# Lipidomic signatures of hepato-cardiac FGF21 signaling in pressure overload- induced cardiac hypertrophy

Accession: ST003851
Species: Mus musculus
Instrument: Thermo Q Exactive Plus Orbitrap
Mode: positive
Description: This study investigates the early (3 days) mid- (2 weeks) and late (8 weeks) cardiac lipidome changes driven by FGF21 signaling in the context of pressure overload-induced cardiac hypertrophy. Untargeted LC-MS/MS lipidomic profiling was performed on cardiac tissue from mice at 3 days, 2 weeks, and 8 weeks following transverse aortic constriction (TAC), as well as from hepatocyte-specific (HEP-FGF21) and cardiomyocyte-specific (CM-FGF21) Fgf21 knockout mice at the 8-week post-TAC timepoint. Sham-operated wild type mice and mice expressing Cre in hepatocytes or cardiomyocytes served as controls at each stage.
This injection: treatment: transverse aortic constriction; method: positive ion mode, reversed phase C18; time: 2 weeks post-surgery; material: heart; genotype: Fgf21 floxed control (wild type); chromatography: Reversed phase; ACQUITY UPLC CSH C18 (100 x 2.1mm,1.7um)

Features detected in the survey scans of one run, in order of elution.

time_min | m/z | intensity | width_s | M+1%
1.78 | 627.469 | 6.0e5 | 4 | -
1.78 | 1058.718 | 5.3e5 | 4 | 139
1.78 | 608.391 | 4.6e5 | 7 | 31
1.78 | 543.343 | 4.5e5 | 5 | 59
1.78 | 184.073 | 3.3e5 | 5 | -
1.78 | 552.829 | 3.2e5 | 5 | 67
1.78 | 627.293 | 3.2e5 | 8 | 27
1.78 | 506.360 | 3.1e5 | 5 | 16
1.78 | 608.322 | 2.9e5 | 8 | 31
1.78 | 814.511 | 2.7e5 | 5 | 88
1.78 | 592.344 | 2.4e5 | 8 | 41
1.78 | 657.480 | 2.2e5 | 5 | 26
1.78 | 535.354 | 2.1e5 | 5 | 59
1.78 | 805.026 | 1.7e5 | 5 | 109
1.78 | 552.330 | 1.4e5 | 5 | -
1.78 | 387.309 | 1.4e5 | 5 | -
1.78 | 797.538 | 1.3e5 | 5 | -
1.78 | 771.453 | 1.2e5 | 5 | -
1.78 | 637.339 | 1.2e5 | 6 | -
1.78 | 570.400 | 1.0e5 | 6 | -
1.78 | 1198.586 | 9.9e4 | 5 | 65
1.78 | 184.072 | 8.6e4 | 7 | -
1.81 | 388.393 | 9.5e5 | 6 | 29
1.81 | 584.472 | 7.1e5 | 5 | 30
1.81 | 287.236 | 2.7e5 | 8 | -
1.81 | 626.295 | 2.0e5 | 7 | -
1.81 | 622.407 | 1.8e5 | 8 | 42
1.81 | 568.408 | 1.6e5 | 5 | -
1.81 | 1140.628 | 1.4e5 | 5 | -
1.81 | 408.293 | 1.4e5 | 6 | -
1.81 | 843.490 | 1.4e5 | 5 | -
1.81 | 623.286 | 1.3e5 | 6 | -
1.81 | 614.340 | 1.2e5 | 8 | -
1.81 | 808.033 | 8.9e4 | 5 | -
1.81 | 554.333 | 8.7e4 | 5 | -
1.81 | 563.820 | 7.5e4 | 5 | -
1.81 | 614.327 | 7.4e4 | 6 | -
1.82 | 326.304 | 6.4e5 | 6 | 19
1.82 | 354.336 | 2.7e5 | 6 | 25
1.82 | 617.264 | 1.4e5 | 7 | 32
1.82 | 649.274 | 1.1e5 | 8 | 41
1.82 | 413.409 | 7.8e4 | 5 | -
1.82 | 644.319 | 7.1e4 | 6 | -
1.83 | 369.383 | 3.9e5 | 6 | 24
1.83 | 412.389 | 1.2e5 | 5 | -
1.83 | 362.268 | 9.7e4 | 7 | -
1.83 | 572.368 | 9.1e4 | 5 | -
1.83 | 686.541 | 8.3e4 | 3 | -
1.83 | 398.373 | 7.8e4 | 3 | -
1.85 | 550.386 | 1.9e6 | 6 | 28
1.85 | 540.445 | 6.8e5 | 5 | 27
1.85 | 767.556 | 2.7e5 | 5 | 48
1.85 | 384.281 | 1.7e5 | 4 | -
1.85 | 256.263 | 1.2e5 | 10 | -
1.85 | 399.394 | 1.1e5 | 6 | -
1.85 | 336.325 | 1.1e5 | 7 | -
1.85 | 723.530 | 1.1e5 | 5 | -
1.85 | 441.441 | 8.8e4 | 5 | -
1.85 | 648.423 | 7.5e4 | 6 | -
1.86 | 554.175 | 8.2e5 | 4 | 36
1.86 | 582.206 | 4.3e5 | 4 | 39
1.86 | 371.101 | 4.3e5 | 4 | 23
1.86 | 261.228 | 2.3e5 | 76 | -
1.86 | 566.345 | 9.4e4 | 14 | 38
1.86 | 537.148 | 8.1e4 | 4 | -
1.86 | 596.222 | 7.9e4 | 4 | -
1.89 | 504.306 | 4.8e5 | 5 | 27
1.89 | 464.313 | 1.2e5 | 5 | -
1.89 | 642.515 | 9.9e4 | 5 | -
1.89 | 539.241 | 8.1e4 | 5 | -
1.90 | 400.378 | 1.2e6 | 5 | 25
1.90 | 496.420 | 6.6e5 | 5 | 27
1.90 | 440.409 | 4.8e5 | 5 | 24
1.90 | 526.287 | 1.1e5 | 5 | -
1.90 | 386.165 | 1.1e5 | 4 | -
1.91 | 585.271 | 2.1e5 | 3 | 32
1.91 | 385.378 | 7.3e4 | 5 | -
1.93 | 370.368 | 5.7e5 | 4 | 25
1.94 | 452.395 | 4.5e5 | 5 | 26
1.94 | 225.209 | 1.4e5 | 10 | -
1.94 | 211.193 | 1.2e5 | 10 | -
1.94 | 598.489 | 1.2e5 | 4 | -
1.94 | 355.288 | 9.2e4 | 128 | -
1.94 | 480.426 | 8.7e4 | 4 | -
1.94 | 438.394 | 7.4e4 | 4 | -
1.95 | 298.346 | 1.1e5 | 7 | -
1.95 | 352.321 | 9.4e4 | 4 | -
1.95 | 508.340 | 7.5e4 | 5 | -
1.97 | 282.279 | 5.2e5 | 5 | 17
1.97 | 767.557 | 3.5e5 | 5 | 47
1.98 | 674.439 | 9.2e4 | 7 | 45
2.00 | 408.368 | 2.6e5 | 5 | -
2.00 | 396.383 | 1.4e5 | 10 | -
2.00 | 554.463 | 1.1e5 | 5 | -
2.00 | 483.224 | 1.1e5 | 5 | -
2.00 | 391.341 | 9.5e4 | 5 | -
2.00 | 436.400 | 7.8e4 | 6 | -
2.00 | 740.552 | 7.5e4 | 4 | -
2.01 | 415.237 | 6.1e5 | 5 | 20
2.01 | 353.266 | 3.8e5 | 5 | 17
2.01 | 399.259 | 3.7e5 | 5 | 23
2.01 | 727.601 | 3.1e5 | 4 | 41
2.01 | 313.273 | 2.3e5 | 5 | -
2.01 | 331.284 | 2.3e5 | 5 | -
2.01 | 745.514 | 2.0e5 | 4 | -
2.01 | 425.222 | 1.3e5 | 5 | -
2.01 | 533.280 | 1.2e5 | 5 | -
2.01 | 444.405 | 1.2e5 | 5 | -
2.01 | 412.426 | 1.0e5 | 23 | -
2.01 | 480.405 | 9.7e4 | 7 | -
2.01 | 306.191 | 7.8e4 | 54 | -
2.01 | 437.193 | 7.0e4 | 4 | -
2.04 | 178.123 | 1.8e5 | 240 | -
2.05 | 473.265 | 1.4e5 | 16 | -
2.05 | 508.376 | 9.8e4 | 7 | -
2.05 | 696.526 | 8.6e4 | 4 | -
2.06 | 430.364 | 7.0e4 | 4 | -
2.07 | 431.384 | 1.7e5 | 4 | 24
2.07 | 364.342 | 1.3e5 | 5 | -
2.07 | 510.437 | 9.7e4 | 4 | -
2.07 | 347.315 | 9.6e4 | 5 | -
2.07 | 392.373 | 9.0e4 | 5 | -
2.07 | 445.400 | 7.5e4 | 4 | -
2.08 | 584.395 | 1.8e5 | 5 | 34
2.09 | 652.500 | 9.3e4 | 4 | 40
2.10 | 546.371 | 3.2e5 | 4 | 33
2.10 | 560.387 | 2.3e5 | 4 | 33
2.10 | 459.266 | 1.4e5 | 4 | -
2.10 | 642.515 | 8.9e4 | 4 | -
2.10 | 488.410 | 8.4e4 | 7 | 37
2.12 | 850.542 | 9.5e4 | 7 | 104
2.13 | 604.129 | 9.5e4 | 5 | -
2.15 | 510.391 | 4.1e5 | 7 | 27
2.15 | 466.409 | 9.1e4 | 5 | 25
2.15 | 698.339 | 8.9e4 | 5 | -
2.16 | 560.368 | 1.6e5 | 6 | 26
2.16 | 740.386 | 1.2e5 | 5 | 33
2.17 | 416.373 | 1.6e5 | 7 | 27
2.17 | 598.488 | 1.1e5 | 4 | -
2.18 | 488.310 | 8.6e4 | 4 | -
2.19 | 466.329 | 9.6e5 | 6 | 27
2.21 | 442.388 | 2.8e5 | 11 | 26
2.22 | 384.383 | 9.1e4 | 4 | -
2.22 | 554.463 | 8.9e4 | 4 | -
2.22 | 206.102 | 7.0e4 | 269 | -
2.24 | 422.384 | 7.1e4 | 23 | -
2.26 | 433.285 | 1.6e6 | 4 | 28
2.26 | 432.278 | 3.4e5 | 5 | -
2.26 | 228.196 | 2.3e5 | 6 | -
2.26 | 431.385 | 1.7e5 | 5 | 25
2.26 | 417.254 | 8.7e4 | 3 | -
2.26 | 445.400 | 8.5e4 | 5 | -
2.26 | 244.191 | 7.8e4 | 9 | -
2.28 | 468.345 | 9.8e4 | 6 | -
2.34 | 623.573 | 1.5e5 | 5 | 38
2.38 | 484.436 | 1.2e5 | 5 | -
2.39 | 695.557 | 9.7e4 | 5 | 39
2.43 | 452.386 | 7.9e4 | 3 | -
2.48 | 503.858 | 7.6e4 | 4 | 47
2.48 | 972.473 | 7.3e4 | 5 | 66
2.49 | 328.321 | 1.1e6 | 4 | 22
2.49 | 885.368 | 1.2e5 | 5 | 66
2.49 | 930.427 | 1.1e5 | 5 | 60
2.49 | 902.395 | 1.0e5 | 5 | 53
2.49 | 558.408 | 8.3e4 | 4 | -
2.50 | 525.872 | 1.6e5 | 5 | 67
2.50 | 544.392 | 1.3e5 | 4 | 34
2.51 | 655.545 | 1.0e5 | 5 | 33
2.53 | 369.351 | 1.0e5 | 5 | 29
2.53 | 641.529 | 8.1e4 | 5 | 43
2.54 | 340.393 | 1.5e5 | 6 | 25
2.54 | 321.147 | 7.2e4 | 3 | -
2.55 | 239.225 | 9.2e4 | 51 | -
2.56 | 695.557 | 7.5e4 | 4 | 48
2.58 | 195.123 | 1.5e5 | 4 | -
2.58 | 390.303 | 8.6e4 | 4 | -
2.59 | 455.334 | 2.1e5 | 5 | 19
2.59 | 478.410 | 1.9e5 | 4 | 26
2.59 | 415.342 | 1.2e5 | 5 | -
2.59 | 492.426 | 9.6e4 | 5 | -
2.59 | 450.379 | 8.3e4 | 6 | -
2.59 | 310.310 | 7.8e4 | 4 | -
2.60 | 284.294 | 2.2e5 | 4 | 18
2.61 | 574.385 | 2.2e5 | 6 | 30
2.61 | 512.395 | 8.0e4 | 5 | -
2.64 | 466.368 | 7.0e5 | 4 | 34
2.64 | 454.426 | 1.5e5 | 5 | -
2.65 | 456.405 | 6.8e5 | 9 | 29
2.65 | 578.418 | 2.4e5 | 6 | 34
2.65 | 525.872 | 7.8e4 | 4 | 65
2.68 | 568.479 | 7.0e4 | 4 | -
2.71 | 628.196 | 8.9e5 | 5 | 54
2.71 | 482.420 | 3.6e5 | 9 | 30
2.71 | 458.472 | 3.5e5 | 5 | 33
2.71 | 656.226 | 2.3e5 | 5 | 51
2.71 | 655.206 | 9.8e4 | 5 | 44
2.71 | 371.101 | 7.1e4 | 4 | -
2.73 | 703.508 | 8.1e4 | 6 | 75
2.74 | 225.209 | 2.1e5 | 51 | -
2.74 | 598.411 | 2.1e5 | 4 | 40
2.74 | 211.193 | 1.7e5 | 51 | -
2.75 | 510.356 | 1.0e5 | 6 | 27
2.76 | 468.441 | 1.9e5 | 5 | 31
2.76 | 450.394 | 9.5e4 | 6 | 25
2.76 | 681.495 | 8.3e4 | 5 | 71
2.78 | 602.434 | 1.4e5 | 4 | 34
2.82 | 659.482 | 1.0e5 | 5 | 66
2.86 | 637.469 | 9.8e4 | 5 | 70
2.88 | 458.420 | 7.7e4 | 7 | -
2.90 | 450.431 | 8.7e5 | 6 | 31
2.90 | 615.456 | 1.1e5 | 6 | 70
2.90 | 618.429 | 9.3e4 | 3 | -
2.92 | 468.441 | 1.3e5 | 6 | -
2.92 | 511.256 | 1.0e5 | 7 | -
2.93 | 194.117 | 4.2e5 | 281 | -
2.93 | 195.123 | 1.7e5 | 24 | -
2.95 | 443.268 | 8.8e5 | 7 | 23
2.95 | 359.315 | 7.7e5 | 5 | 22
2.95 | 341.305 | 5.9e5 | 5 | 24
2.95 | 769.648 | 5.7e5 | 6 | 41
2.95 | 801.577 | 5.4e5 | 6 | 45
2.95 | 746.596 | 4.8e5 | 5 | -
2.95 | 185.983 | 3.9e5 | 30 | -
2.95 | 557.444 | 3.9e5 | 4 | 74
2.95 | 770.536 | 3.6e5 | 6 | 46
2.95 | 427.291 | 3.3e5 | 6 | 22
2.95 | 742.637 | 2.8e5 | 4 | 44
2.95 | 437.194 | 2.5e5 | 6 | 21
2.95 | 184.986 | 2.2e5 | 9 | -
2.95 | 175.955 | 2.2e5 | 5 | -
2.95 | 229.227 | 1.6e5 | 7 | -
2.95 | 763.566 | 1.5e5 | 4 | 52
2.95 | 174.957 | 1.5e5 | 6 | -
2.95 | 365.323 | 1.3e5 | 4 | -
2.95 | 818.567 | 1.3e5 | 4 | 38
2.95 | 768.652 | 1.2e5 | 5 | -
2.95 | 290.160 | 1.1e5 | 7 | -
2.95 | 460.258 | 1.1e5 | 5 | -
2.95 | 593.443 | 1.1e5 | 5 | 56
2.95 | 785.600 | 9.4e4 | 4 | 75
2.95 | 186.981 | 8.9e4 | 9 | -
2.95 | 201.976 | 8.8e4 | 6 | -
2.95 | 202.974 | 8.3e4 | 5 | -
2.95 | 791.548 | 8.3e4 | 4 | -
2.95 | 741.583 | 8.3e4 | 4 | -
2.95 | 792.518 | 8.1e4 | 6 | 50
2.95 | 382.331 | 7.9e4 | 6 | -
2.95 | 838.560 | 7.7e4 | 6 | 62
2.95 | 463.337 | 7.5e4 | 6 | -
2.95 | 334.185 | 7.1e4 | 8 | -
2.96 | 783.664 | 5.4e5 | 6 | 44
2.96 | 376.342 | 2.9e5 | 5 | 20
2.96 | 453.254 | 1.8e5 | 7 | 23
2.96 | 290.268 | 1.1e5 | 209 | -
2.96 | 782.667 | 1.1e5 | 6 | -
2.98 | 320.206 | 1.0e5 | 208 | -
3.00 | 571.430 | 1.4e5 | 4 | 59
3.02 | 336.325 | 1.2e5 | 6 | -
3.04 | 450.358 | 1.5e6 | 5 | 29
3.04 | 492.405 | 1.4e6 | 5 | 33
3.04 | 413.266 | 7.6e5 | 5 | 28
3.04 | 549.416 | 1.3e5 | 5 | 53
3.04 | 435.322 | 1.0e5 | 4 | -
3.05 | 478.389 | 1.9e6 | 5 | 32
3.05 | 464.373 | 3.5e5 | 5 | 28
3.05 | 167.034 | 7.6e4 | 4 | -
3.08 | 351.289 | 7.5e4 | 3 | -
3.09 | 394.368 | 2.9e5 | 4 | 26
3.09 | 527.403 | 1.5e5 | 4 | 52
3.09 | 539.442 | 1.1e5 | 4 | -
3.13 | 371.315 | 3.9e5 | 6 | 24
3.13 | 416.373 | 1.9e5 | 6 | 23
3.13 | 430.389 | 1.7e5 | 6 | -
3.13 | 566.418 | 1.6e5 | 6 | 27
3.13 | 195.123 | 1.5e5 | 9 | -
3.13 | 538.423 | 1.4e5 | 7 | 28
3.13 | 505.390 | 1.2e5 | 4 | 64
3.14 | 470.419 | 1.6e5 | 9 | 32
3.15 | 494.360 | 2.9e5 | 6 | 23
3.15 | 483.415 | 8.2e4 | 3 | -
3.16 | 483.376 | 8.7e4 | 4 | -
3.16 | 489.870 | 8.1e4 | 4 | 84
3.20 | 195.123 | 1.5e5 | 12 | -
3.20 | 667.460 | 1.3e5 | 4 | 95
3.20 | 800.646 | 1.2e5 | 3 | -
3.22 | 446.311 | 9.3e4 | 137 | -
3.23 | 666.369 | 1.8e6 | 4 | 39
3.23 | 680.384 | 1.4e6 | 4 | 36
3.23 | 621.311 | 1.3e6 | 4 | 36
3.23 | 638.337 | 9.8e5 | 4 | 36
3.23 | 679.364 | 6.6e5 | 4 | 34
3.23 | 665.348 | 3.6e5 | 4 | -
3.23 | 694.400 | 3.3e5 | 4 | 38
3.23 | 643.292 | 1.7e5 | 4 | -
3.23 | 736.410 | 1.2e5 | 4 | -
3.23 | 858.528 | 9.7e4 | 4 | -
3.23 | 385.273 | 7.2e4 | 8 | -
3.25 | 496.376 | 9.0e4 | 5 | -
3.25 | 860.667 | 7.8e4 | 3 | -
3.26 | 693.578 | 1.2e5 | 4 | 49
3.27 | 486.503 | 4.6e5 | 6 | 36
3.27 | 822.565 | 3.0e5 | 5 | 49
3.27 | 225.209 | 2.7e5 | 102 | -
3.29 | 820.549 | 1.9e5 | 5 | 51
3.29 | 239.225 | 1.2e5 | 103 | -
3.30 | 458.420 | 2.9e5 | 5 | 28
3.30 | 844.672 | 7.3e4 | 5 | -
3.32 | 560.423 | 2.1e5 | 3 | -
3.32 | 756.620 | 1.9e5 | 4 | -
3.32 | 526.411 | 8.4e4 | 3 | -
3.32 | 834.528 | 7.6e4 | 3 | -
3.34 | 490.425 | 3.2e5 | 5 | 30
3.34 | 411.344 | 2.9e5 | 3 | -
3.34 | 406.389 | 1.2e5 | 4 | -
3.34 | 651.603 | 8.8e4 | 5 | -
3.34 | 213.190 | 7.6e4 | 102 | -
3.34 | 667.461 | 7.1e4 | 3 | 106
3.35 | 662.410 | 1.3e5 | 4 | -
3.35 | 772.614 | 8.8e4 | 3 | -
3.35 | 676.426 | 7.6e4 | 3 | -
3.36 | 759.565 | 8.3e5 | 4 | 43
3.36 | 881.589 | 7.4e4 | 3 | 61
3.37 | 211.193 | 2.2e5 | 102 | -
3.37 | 450.394 | 1.4e5 | 4 | -
3.39 | 728.588 | 9.5e4 | 4 | -
3.41 | 195.123 | 1.5e5 | 5 | -
3.41 | 512.468 | 7.4e4 | 4 | -
3.42 | 576.419 | 1.1e5 | 4 | -
3.42 | 800.646 | 9.8e4 | 4 | -
3.43 | 712.594 | 3.1e5 | 4 | 37
3.44 | 546.408 | 3.5e5 | 3 | 32
3.44 | 560.424 | 1.8e5 | 3 | -
3.44 | 584.453 | 1.5e5 | 4 | 33
3.44 | 459.303 | 9.1e4 | 4 | -
3.44 | 504.361 | 9.0e4 | 3 | -
3.46 | 684.563 | 8.7e4 | 3 | -
3.47 | 368.425 | 1.4e6 | 6 | 25
3.47 | 458.420 | 1.4e5 | 6 | -
3.48 | 820.549 | 1.2e5 | 8 | 48
3.50 | 838.560 | 1.9e5 | 15 | 53
3.51 | 749.546 | 7.9e4 | 4 | -
3.53 | 884.544 | 1.5e6 | 5 | 54
3.53 | 889.499 | 5.0e5 | 5 | 51
3.53 | 867.517 | 2.8e5 | 5 | 53
3.53 | 912.575 | 1.8e5 | 5 | 57
3.53 | 926.591 | 1.5e5 | 5 | 54
3.53 | 911.481 | 1.4e5 | 5 | 55
3.53 | 360.238 | 1.3e5 | 206 | -
3.53 | 954.622 | 1.3e5 | 4 | 64
3.53 | 968.637 | 1.3e5 | 5 | 63
3.53 | 849.507 | 1.0e5 | 5 | 63
3.53 | 640.536 | 8.5e4 | 3 | -
3.54 | 580.434 | 1.4e6 | 7 | 31
3.54 | 702.214 | 9.4e5 | 4 | 59
3.54 | 774.565 | 2.4e5 | 6 | 43
3.54 | 730.245 | 1.4e5 | 4 | -
3.54 | 729.224 | 1.3e5 | 4 | -
3.54 | 759.564 | 7.4e4 | 4 | -
3.56 | 497.467 | 1.6e6 | 4 | 31
3.56 | 410.362 | 1.1e6 | 4 | 28
3.56 | 511.483 | 7.6e5 | 4 | 32
3.56 | 455.420 | 4.7e5 | 4 | 29
3.56 | 606.449 | 4.2e5 | 6 | 34
3.56 | 469.436 | 3.1e5 | 4 | -
3.56 | 756.619 | 1.4e5 | 5 | -
3.56 | 154.122 | 1.3e5 | 5 | -
3.56 | 483.452 | 1.1e5 | 4 | -
3.56 | 790.559 | 1.0e5 | 10 | 47
3.56 | 602.416 | 8.0e4 | 6 | -
3.58 | 668.567 | 4.5e5 | 4 | 37
3.58 | 312.326 | 9.4e4 | 4 | -
3.58 | 772.549 | 8.7e4 | 9 | 47
3.59 | 484.436 | 4.0e5 | 9 | 29
3.59 | 510.452 | 2.1e5 | 8 | 32
3.59 | 195.123 | 1.5e5 | 39 | -
3.59 | 337.273 | 8.1e4 | 11 | -
3.59 | 596.510 | 8.0e4 | 4 | -
3.59 | 335.257 | 7.1e4 | 5 | -
3.61 | 705.578 | 1.1e5 | 5 | 42
3.65 | 478.426 | 1.7e5 | 4 | 29
3.66 | 425.360 | 1.1e5 | 4 | -
3.66 | 552.484 | 7.5e4 | 4 | -
3.70 | 860.544 | 2.2e5 | 5 | 49
3.70 | 361.273 | 1.6e5 | 5 | -
3.70 | 865.500 | 8.0e4 | 5 | 52
3.71 | 675.677 | 3.0e5 | 4 | 43
3.71 | 712.594 | 1.6e5 | 5 | 40
3.71 | 422.294 | 7.1e4 | 3 | -
3.72 | 468.371 | 1.2e5 | 5 | 31
3.74 | 624.542 | 5.8e5 | 4 | 32
3.74 | 410.318 | 4.5e5 | 4 | 31
3.77 | 886.560 | 2.7e5 | 5 | 58
3.78 | 387.289 | 2.0e5 | 5 | 27
3.78 | 891.516 | 1.0e5 | 5 | 49
3.79 | 473.265 | 2.0e5 | 52 | 33
3.80 | 784.528 | 2.0e5 | 7 | 49
3.80 | 406.280 | 9.9e4 | 203 | -
3.80 | 176.139 | 7.4e4 | 76 | -
3.82 | 385.274 | 9.9e5 | 6 | 24
3.82 | 864.576 | 2.0e5 | 5 | 53
